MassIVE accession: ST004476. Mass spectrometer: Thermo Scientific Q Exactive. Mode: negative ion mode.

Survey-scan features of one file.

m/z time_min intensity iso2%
225.150 2.56 1.4e5 -
119.947 2.56 1.4e5 -
173.118 2.56 1.3e5 -
253.144 2.56 8.3e5 -
91.022 2.56 5.8e5 -
163.896 2.56 4.1e5 -
467.244 2.56 3.9e5 -
178.844 2.56 3.7e5 -
209.154 2.56 3.3e5 -
494.258 2.56 2.7e5 -
217.012 2.56 2.0e5 -
154.994 2.56 1.9e5 -
317.130 2.56 1.8e5 -
131.071 2.56 1.6e5 -
199.134 2.56 1.5e5 -
513.416 2.56 1.3e5 -
221.154 2.57 5.6e5 -
109.041 2.57 3.8e5 -
485.385 2.57 3.6e5 -
237.149 2.57 2.7e5 -
400.306 2.57 2.5e5 -
152.035 2.57 2.5e5 -
434.006 2.57 2.2e5 -
137.036 2.57 1.9e5 -
343.149 2.57 1.9e5 -
299.026 2.57 1.8e5 -
461.290 2.57 7.9e5 -
267.090 2.57 6.2e5 -
613.541 2.57 3.7e5 -
180.842 2.57 3.2e5 -
501.416 2.57 2.8e5 -
199.061 2.57 2.2e5 -
367.212 2.57 2.2e5 -
282.096 2.57 1.4e5 -
404.300 2.58 4.2e5 -
515.431 2.58 3.8e5 -
359.047 2.58 3.6e5 -
457.226 2.58 2.4e5 -
150.002 2.58 2.4e5 -
121.031 2.58 2.0e5 -
395.245 2.58 1.2e5 -
154.063 2.58 1.1e5 -
153.092 2.58 3.8e5 -
394.270 2.58 2.4e5 -
103.040 2.58 2.4e5 -
311.295 2.58 2.4e5 -
237.092 2.58 2.2e5 -
334.095 2.59 6.7e5 -
413.018 2.59 5.8e5 -
117.019 2.59 3.5e5 -
462.294 2.59 2.6e5 -
614.544 2.59 2.5e5 -
532.276 2.59 2.3e5 -
463.306 2.59 2.3e5 -
226.029 2.59 1.1e5 -
486.124 2.59 8.9e5 -
365.117 2.59 8.3e5 -
687.577 2.59 7.9e5 -
585.510 2.59 6.6e5 -
554.315 2.59 5.2e5 -
91.022 2.59 3.1e5 -
250.019 2.59 2.8e5 -
243.053 2.59 1.6e5 -
228.160 2.59 1.2e5 -
417.054 2.60 8.7e5 -
510.252 2.60 8.6e5 -
404.310 2.60 7.9e5 -
242.055 2.60 6.9e5 -
415.016 2.60 6.4e5 -
569.337 2.60 6.3e5 -
396.087 2.60 3.7e5 -
459.332 2.60 3.4e5 -
289.101 2.60 3.0e5 -
100.737 2.60 2.8e5 -
311.222 2.60 2.6e5 -
371.065 2.60 2.5e5 -
83.014 2.60 1.5e5 -
122.024 2.60 1.1e5 -
719.568 2.60 8.2e5 -
531.272 2.60 7.6e5 -
429.195 2.60 7.0e5 -
203.094 2.60 5.1e5 -
747.598 2.60 4.5e5 -
97.450 2.60 3.5e5 -
349.167 2.60 3.5e5 -
156.005 2.60 1.7e5 -
533.370 2.60 1.4e5 -
510.289 2.61 5.2e5 -
100.986 2.61 4.2e5 -
269.248 2.61 3.5e5 -
400.306 2.61 2.9e5 -
663.367 2.61 2.5e5 -
259.075 2.61 1.1e5 -
509.288 2.61 4.8e5 -
387.274 2.61 3.0e5 -
204.086 2.61 1.5e5 -
241.063 2.62 8.6e5 -
335.189 2.62 3.0e5 -
304.615 2.62 2.4e5 -
77.934 2.62 1.4e5 -
